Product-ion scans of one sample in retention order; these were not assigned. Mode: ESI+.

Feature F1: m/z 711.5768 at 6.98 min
711.5759/100, 709.5626/29, 296.2806/4, 708.5817/3, 708.6293/3, 495.2668/2, 709.4360/2, 297.2811/2, 677.5899/2, 325.1485/2

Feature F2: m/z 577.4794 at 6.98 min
577.4792/100, 575.4146/5, 575.3747/3, 309.1557/3, 282.2638/2, 203.0798/2, 123.0038/2, 575.5109/2, 193.0598/2, 575.2928/2

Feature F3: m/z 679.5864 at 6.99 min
679.5862/100

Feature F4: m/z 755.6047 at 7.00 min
755.6046/100, 753.5695/6, 753.5155/4, 752.6198/3, 753.6173/3, 94.0228/2, 255.2152/2, 754.0596/1, 256.2166/1, 195.0717/1

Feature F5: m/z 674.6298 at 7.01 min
311.2790/100, 283.2458/85, 312.2827/24, 284.2491/15, 313.2837/3, 339.3107/2, 285.2531/2, 671.5662/1, 340.3160/1, 133.0491/1

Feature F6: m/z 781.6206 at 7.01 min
781.6215/100, 122.0588/6, 282.2349/2, 337.2964/2, 281.2307/2, 779.6272/1, 607.3860/1, 625.4675/1, 779.5903/1, 338.3016/1

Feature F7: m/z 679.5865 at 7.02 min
679.5864/100

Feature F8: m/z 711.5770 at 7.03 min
711.5770/100

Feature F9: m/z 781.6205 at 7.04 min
781.6207/100, 122.0591/5, 282.2317/2, 281.2300/2, 118.0837/1, 779.6283/1, 283.2391/1, 625.4650/1, 124.0498/1, 309.2647/1

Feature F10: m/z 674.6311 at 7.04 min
311.2793/100, 283.2456/85, 284.2487/20, 312.2816/19, 339.3119/3, 313.2850/2, 285.2515/2, 89.0166/1, 133.0512/1, 195.0976/1

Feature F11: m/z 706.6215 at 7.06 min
255.2118/100, 283.2455/92, 284.2495/16, 256.2152/15, 706.6152/10, 89.0158/3, 257.2198/2, 133.0507/2, 285.2538/1, 227.1767/1

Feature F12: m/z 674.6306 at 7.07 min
311.2793/100, 283.2454/90, 312.2835/22, 284.2492/16, 285.2501/3, 339.3132/2, 313.2857/2, 672.5232/1, 671.5638/1, 71.0380/1

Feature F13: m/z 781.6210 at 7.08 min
781.6223/100, 122.0590/29, 118.0830/5, 779.6068/4, 551.3274/3, 237.0852/3, 607.3848/2, 124.0506/2, 778.6206/2, 116.1062/2

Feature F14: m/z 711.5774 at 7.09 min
711.5775/100

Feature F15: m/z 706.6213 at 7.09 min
255.2119/100, 283.2455/85, 284.2495/19, 256.2153/16, 257.2153/3, 133.0492/2, 89.0163/2, 227.1776/2, 285.2519/2, 703.5579/1

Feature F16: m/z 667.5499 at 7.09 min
667.5501/100, 665.5361/5, 496.2631/2, 296.2778/2, 552.3302/1, 664.5631/1, 495.2597/1, 665.4496/1, 440.2021/1, 608.4027/1

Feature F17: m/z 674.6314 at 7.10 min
311.2793/100, 283.2458/98, 312.2827/25, 284.2486/20, 339.3122/3, 671.5222/3, 313.2857/2, 133.0499/2, 671.5611/2, 123.0051/2

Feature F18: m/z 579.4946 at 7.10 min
579.4946/100, 577.4816/10, 282.2628/3, 577.3912/3, 295.1377/2, 197.0527/2, 267.0996/1, 181.0496/1, 323.1308/1, 577.2675/1

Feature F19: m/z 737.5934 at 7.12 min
737.5938/100, 337.2965/4, 471.3261/2, 595.4487/1, 735.6106/1, 338.3011/1, 281.2296/1, 677.5717/1, 596.4524/1

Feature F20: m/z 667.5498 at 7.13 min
667.5509/100, 665.5384/6, 496.2639/2, 552.3301/2, 296.2776/2, 664.5594/1, 553.3360/1, 495.2642/1, 608.3933/1, 665.4501/1

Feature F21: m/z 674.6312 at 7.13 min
311.2792/100, 283.2451/87, 312.2815/23, 284.2478/19, 671.5687/4, 339.3112/4, 215.1028/3, 325.2600/3, 672.5427/2, 671.5140/2

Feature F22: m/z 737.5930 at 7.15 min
737.5923/100, 282.2357/1, 581.4385/1, 735.6060/1, 281.2295/1

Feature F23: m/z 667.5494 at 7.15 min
667.5491/100, 665.5325/1

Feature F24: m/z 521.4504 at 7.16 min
521.4494/100, 519.2581/7, 519.3621/2, 307.1339/2, 181.0592/1, 133.0477/1, 461.3182/1, 237.0828/1, 518.3565/1, 141.0591/1

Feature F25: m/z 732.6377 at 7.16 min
281.2299/100, 309.2634/26, 282.2331/19, 310.2658/6, 732.6342/5, 337.2961/4, 283.2382/3, 729.5605/3, 730.5587/2, 325.2574/2

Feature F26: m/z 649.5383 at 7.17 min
649.5396/100, 647.5197/8, 255.2114/4, 284.2495/2, 283.2441/2, 256.2122/2, 646.5229/2, 285.2517/1, 647.3376/1, 365.1446/1

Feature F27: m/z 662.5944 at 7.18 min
255.2119/100, 283.2456/77, 256.2151/18, 284.2492/16, 495.2618/3, 285.2533/2, 257.2183/2, 551.3246/1, 133.0504/1, 662.5927/1

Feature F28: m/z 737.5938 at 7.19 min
737.5934/100, 581.4398/2, 735.6084/2, 677.5747/2, 609.4631/1, 281.2366/1, 255.2096/1, 371.2301/1, 551.3238/1, 309.2634/1

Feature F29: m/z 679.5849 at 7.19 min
679.5845/100, 677.5705/45, 495.2626/4, 551.3284/4, 676.5542/2, 677.3707/2, 607.3859/2, 663.4598/2, 283.2457/2, 677.4907/1

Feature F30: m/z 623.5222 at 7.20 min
623.5220/100, 540.0026/4, 477.9853/2, 558.0137/1, 455.9808/1, 541.0060/1, 621.5125/1, 475.9834/1, 393.9592/1

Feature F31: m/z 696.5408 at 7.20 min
693.5677/100, 694.5737/54, 633.5419/36, 423.2987/18, 634.5464/16, 607.4895/14, 579.4612/10, 621.5085/8, 565.4471/7, 635.5437/6

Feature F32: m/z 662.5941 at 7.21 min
255.2118/100, 283.2458/75, 256.2155/17, 284.2491/14, 495.2601/3, 551.3279/2, 257.2184/2, 662.5927/1, 285.2530/1, 227.1774/1

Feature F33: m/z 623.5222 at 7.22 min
623.5220/100, 540.0029/2, 558.0104/1, 475.9894/1, 477.9790/1

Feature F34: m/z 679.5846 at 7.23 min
679.5853/100, 677.5703/52, 551.3273/8, 495.2617/7, 676.5551/6, 663.4534/4, 607.3923/4, 677.4878/4, 552.3345/3, 496.2622/3

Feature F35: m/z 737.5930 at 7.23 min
737.5943/100, 735.6114/6, 567.4260/5, 677.5779/2, 568.4257/2, 735.3943/2, 734.5869/2, 607.3865/2, 251.1082/1, 181.0549/1

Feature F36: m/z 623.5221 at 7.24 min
623.5224/100, 540.0031/3, 477.9865/1, 558.0148/1, 621.5085/1, 393.9641/1, 475.9894/1, 296.2784/1, 455.9838/1

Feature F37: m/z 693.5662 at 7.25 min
693.5662/100, 427.2963/2, 633.5416/1, 337.2948/1, 282.2335/1, 551.4288/1, 281.2294/1, 691.5634/1

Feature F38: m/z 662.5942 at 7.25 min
255.2117/100, 283.2456/78, 495.2602/21, 256.2155/20, 551.3256/16, 284.2503/12, 439.1952/11, 496.2637/8, 607.3923/7, 659.5256/6

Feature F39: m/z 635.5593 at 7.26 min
635.5601/100, 633.5353/6, 633.4526/2, 633.3425/2, 632.5310/1, 283.2457/1, 633.4024/1, 123.0020/1, 97.0231/1, 209.0512/1

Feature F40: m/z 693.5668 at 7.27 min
693.5665/100, 427.2955/1, 337.2958/1, 282.2346/1, 281.2306/1, 633.5436/1

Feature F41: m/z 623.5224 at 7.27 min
623.5224/100, 540.0035/7, 558.0165/3, 621.5051/3, 477.9798/2, 393.9620/2, 475.9881/1, 455.9815/1, 331.9390/1, 620.5587/1

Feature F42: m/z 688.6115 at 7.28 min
281.2298/100, 282.2329/22, 309.2635/20, 685.4379/16, 686.4402/13, 310.2675/5, 337.2963/3, 283.2379/3, 688.6093/2, 325.2582/2

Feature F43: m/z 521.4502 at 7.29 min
521.4498/100, 519.2593/11, 518.3653/3, 223.0726/3, 177.0605/2, 219.0760/2, 181.0567/2, 122.0581/2, 123.0028/2, 197.0546/1

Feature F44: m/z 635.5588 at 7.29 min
635.5577/100, 633.5415/17, 633.4535/6, 633.3382/4, 632.5329/3, 329.1454/2, 283.2429/2, 209.0545/2, 323.1298/2, 390.4316/2

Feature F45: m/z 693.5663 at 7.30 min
693.5659/100, 633.5469/1, 281.2297/1, 282.2333/1

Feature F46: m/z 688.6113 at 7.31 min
281.2295/100, 685.4377/44, 686.4426/35, 309.2636/25, 282.2326/24, 310.2670/5, 685.5358/4, 325.2611/3, 686.5486/2, 283.2390/2

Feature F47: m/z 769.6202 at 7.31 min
769.6203/100, 767.6410/3, 766.6281/2, 269.2300/1, 270.2306/1, 603.4953/1, 271.2351/1, 685.4403/1, 123.0039/1, 765.6209/1

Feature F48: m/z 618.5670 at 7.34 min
255.2121/100, 283.2458/76, 256.2158/18, 284.2495/15, 257.2178/2, 540.0014/2, 285.2542/2, 89.0154/1

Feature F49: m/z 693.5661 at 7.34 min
693.5670/100, 691.5859/4, 633.5410/3, 537.4138/1, 255.2133/1, 282.2349/1, 281.2298/1, 634.5601/1, 690.5635/1, 565.4512/1

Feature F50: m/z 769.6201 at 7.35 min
769.6205/100, 603.4935/9, 767.6362/8, 766.6409/4, 604.4954/4, 605.5040/3, 269.2296/2, 108.0405/2, 209.0541/2, 685.4298/2

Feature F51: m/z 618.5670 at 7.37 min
255.2120/100, 283.2459/76, 256.2151/17, 284.2493/14, 285.2519/1, 257.2181/1, 195.0958/1, 540.0023/1, 227.1775/1

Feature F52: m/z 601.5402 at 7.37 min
255.2117/100, 283.2465/70, 256.2144/13, 284.2499/13, 237.0893/2, 285.2505/1

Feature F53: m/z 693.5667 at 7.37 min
693.5667/100, 691.5785/3, 633.5456/2, 281.2315/1, 690.5634/1, 255.2100/1, 282.2302/1, 341.2504/1, 223.0703/1, 137.0222/1

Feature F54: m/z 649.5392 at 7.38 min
649.5386/100, 589.5135/3, 647.5280/1, 383.2642/1

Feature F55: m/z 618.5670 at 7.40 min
255.2121/100, 283.2458/67, 256.2155/18, 284.2497/13, 540.0029/4, 257.2198/2, 285.2520/1

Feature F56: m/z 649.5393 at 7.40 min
649.5386/100, 589.5189/1

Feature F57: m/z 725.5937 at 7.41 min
725.5941/100, 685.4368/20, 686.4419/8, 495.2620/5, 607.3918/3, 551.3267/3, 723.6122/2, 552.3335/2, 723.5698/2, 687.4413/2

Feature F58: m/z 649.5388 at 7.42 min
649.5388/100, 383.2653/1

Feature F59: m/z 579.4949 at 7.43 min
579.4947/100

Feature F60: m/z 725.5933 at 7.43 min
725.5939/100, 685.4380/11, 686.4435/5, 551.3247/2, 495.2627/2, 607.3916/1, 722.6016/1, 723.5963/1, 723.5621/1, 663.4534/1

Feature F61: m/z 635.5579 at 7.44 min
635.5592/100, 633.5423/18, 633.4445/1, 123.0052/1, 633.3531/1, 293.1168/1, 632.5423/1

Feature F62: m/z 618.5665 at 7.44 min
255.2116/100, 283.2465/80, 540.0034/47, 558.0136/23, 477.9837/21, 455.9789/17, 256.2147/14, 284.2495/12, 475.9892/11, 331.9412/9

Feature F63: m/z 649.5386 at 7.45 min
649.5383/100, 383.2654/1

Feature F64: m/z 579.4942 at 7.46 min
579.4940/100

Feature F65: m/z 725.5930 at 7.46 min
725.5927/100, 685.4371/17, 686.4390/7, 723.6082/3, 495.2603/3, 551.3228/3, 722.6023/2, 607.3940/2, 687.4407/2, 552.3328/1

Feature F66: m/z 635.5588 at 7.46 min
635.5588/100, 633.5435/5, 633.4536/1

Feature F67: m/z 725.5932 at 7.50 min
725.5918/100, 685.4379/92, 686.4399/41, 551.3224/15, 723.6100/13, 495.2615/12, 607.3895/9, 552.3279/8, 663.4522/8, 722.6044/7

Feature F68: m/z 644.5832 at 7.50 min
281.2293/100, 309.2623/55, 282.2331/31, 310.2644/12, 605.5179/8, 283.2379/7, 123.0041/7, 642.5118/6, 323.1292/6, 641.4269/6

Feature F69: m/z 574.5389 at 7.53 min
255.2119/100, 283.2458/76, 256.2156/18, 284.2491/16, 257.2149/2

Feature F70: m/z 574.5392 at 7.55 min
255.2118/100, 283.2458/71, 256.2156/18, 284.2493/14, 285.2502/2, 257.2184/2, 151.0649/1

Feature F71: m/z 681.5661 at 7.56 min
681.5668/100, 679.5798/1, 551.3279/1, 270.2320/1, 678.5738/1, 495.2625/1, 124.0508/1

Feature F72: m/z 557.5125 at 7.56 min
255.2121/100, 283.2453/68, 256.2147/17, 284.2493/13, 257.2165/2, 285.2504/1, 95.0418/1

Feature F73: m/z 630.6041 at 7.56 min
311.2793/100, 283.2467/75, 312.2834/24, 284.2481/14, 285.2531/4, 313.2845/3, 133.0484/2, 339.3158/2, 89.0155/2, 281.2326/2

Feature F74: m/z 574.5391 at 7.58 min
255.2120/100, 283.2457/69, 256.2152/17, 284.2495/13, 285.2535/2, 257.2195/1

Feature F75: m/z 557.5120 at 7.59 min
255.2117/100, 283.2448/66, 256.2146/18, 284.2495/15, 257.2211/2, 285.2520/2, 227.1773/1, 133.0493/1

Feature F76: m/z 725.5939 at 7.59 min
725.5930/100, 685.4366/17, 686.4417/6, 551.3250/3, 722.5976/2, 607.3839/2, 723.6003/2, 495.2604/2, 687.4448/2, 608.4017/1

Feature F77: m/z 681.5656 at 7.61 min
681.5652/100, 678.5749/1, 679.5787/1, 269.2280/1

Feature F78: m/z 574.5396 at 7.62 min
255.2115/100, 283.2459/63, 256.2147/13, 284.2474/11, 285.2539/2, 311.2772/1, 89.0152/1, 151.0611/1, 237.0892/1

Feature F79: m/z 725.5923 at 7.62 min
725.5921/100, 685.4384/44, 686.4412/17, 551.3251/8, 723.6109/8, 722.5995/7, 495.2603/6, 607.3912/5, 687.4451/3, 559.4698/3

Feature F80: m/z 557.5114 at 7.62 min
255.2116/100, 283.2447/64, 256.2159/22, 295.1369/9, 284.2485/9, 209.0547/6, 123.0050/5, 151.0406/4, 257.2165/4, 137.0205/4

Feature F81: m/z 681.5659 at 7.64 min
681.5651/100, 679.5831/5, 678.5668/2, 495.2618/1, 551.3215/1, 607.3947/1, 663.4574/1, 679.4463/1, 679.3688/1, 496.2717/1

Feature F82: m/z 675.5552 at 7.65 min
675.5555/100, 269.2287/20, 311.2803/9, 283.2462/9, 297.2605/3, 673.5358/2, 270.2336/2, 312.2802/1, 309.2639/1, 495.2615/1

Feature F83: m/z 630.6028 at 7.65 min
311.2791/100, 283.2458/99, 284.2495/19, 312.2832/18, 197.0517/3, 339.3108/3, 313.2909/2, 253.0808/2, 255.1000/2, 195.0693/2

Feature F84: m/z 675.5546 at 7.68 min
675.5549/100, 283.2442/7, 269.2281/6, 311.2795/4, 495.2617/3, 673.5748/3, 297.2619/2, 284.2457/1, 270.2355/1, 672.5590/1

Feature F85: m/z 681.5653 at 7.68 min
681.5652/100, 679.5822/12, 551.3268/7, 495.2604/6, 678.5638/4, 607.3887/4, 496.2723/3, 664.4583/2, 552.3301/2, 663.4516/2

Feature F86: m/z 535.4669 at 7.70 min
535.4672/100, 363.1599/6, 282.2637/5, 307.0909/3, 533.3548/2, 123.0046/2, 533.2548/2, 532.4110/2, 237.0905/2, 497.2718/1

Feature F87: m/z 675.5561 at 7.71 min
675.5557/100, 269.2294/23, 283.2453/6, 270.2336/5, 297.2618/4, 311.2803/2, 673.5679/2, 284.2479/2, 495.2610/2, 589.5141/2

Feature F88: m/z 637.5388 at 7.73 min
637.5386/100, 635.5588/33

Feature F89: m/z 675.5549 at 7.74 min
675.5552/100, 269.2291/80, 270.2332/13, 297.2611/11, 283.2460/10, 673.5681/3, 298.2656/3, 209.0525/2, 255.2111/2, 589.5156/1

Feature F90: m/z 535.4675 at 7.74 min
535.4666/100, 363.1585/22, 533.3634/14, 282.2592/14, 307.0934/12, 277.1229/10, 497.2802/9, 235.1056/9, 179.0376/8, 251.0275/8

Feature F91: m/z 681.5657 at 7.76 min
681.5654/100, 678.5745/2, 679.5859/2, 551.3223/1, 607.3892/1, 495.2596/1, 269.2302/1

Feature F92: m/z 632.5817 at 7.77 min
269.2286/100, 297.2622/24, 270.2320/21, 298.2657/6, 311.2779/2, 283.2453/2, 271.2380/2

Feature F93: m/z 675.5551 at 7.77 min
675.5543/100, 269.2287/51, 297.2631/11, 270.2312/7, 283.2433/5, 298.2674/2, 673.5239/2, 673.5506/2, 241.1930/2, 197.0516/2

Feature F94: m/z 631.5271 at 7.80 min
631.5270/100, 269.2284/74, 297.2614/17, 270.2320/10, 298.2648/2, 311.2799/1, 89.0160/1, 271.2337/1, 629.5238/1, 237.0868/1

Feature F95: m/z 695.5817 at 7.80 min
695.5818/100, 693.5675/14, 692.5894/3, 693.4747/2, 693.4094/1, 455.3258/1, 209.0538/1, 123.0026/1, 329.1422/1, 295.1329/1

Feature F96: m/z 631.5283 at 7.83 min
631.5273/100, 269.2291/25, 297.2616/5, 270.2333/4, 283.2469/2, 329.1360/1, 325.2613/1, 123.0035/1, 629.4656/1, 629.5118/1

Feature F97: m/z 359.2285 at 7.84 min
359.2280/100, 357.1414/5, 357.2474/4, 163.0420/4, 123.0069/3, 137.0228/3, 205.0975/3

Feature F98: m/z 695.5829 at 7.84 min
695.5831/100, 693.5686/77, 237.0877/5, 692.5783/5, 197.0502/5, 177.0577/4, 295.1349/4, 693.4786/3, 535.4658/3, 334.1574/3

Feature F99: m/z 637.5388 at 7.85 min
637.5393/100, 635.5583/16, 634.5345/1, 195.0727/1, 635.3853/1, 193.0576/1, 295.1372/1, 296.2767/1, 635.4211/1, 270.2297/1

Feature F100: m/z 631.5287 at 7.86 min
631.5292/100, 269.2273/9, 297.2624/2, 629.5386/2, 123.0038/2, 283.2470/1, 309.2668/1, 629.4908/1, 181.0582/1, 251.1089/1

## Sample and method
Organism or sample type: Pseudo-nitzschia multistriata
MS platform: impact HD
Material: culture supernatant (exometabolome)
Extract: methanol; C18 solid phase extraction
Project: Pseudo-nitzschia multistriata
Tags: Pseudo-nitzschia, Natural Products, Endometabolome, Exometabolome
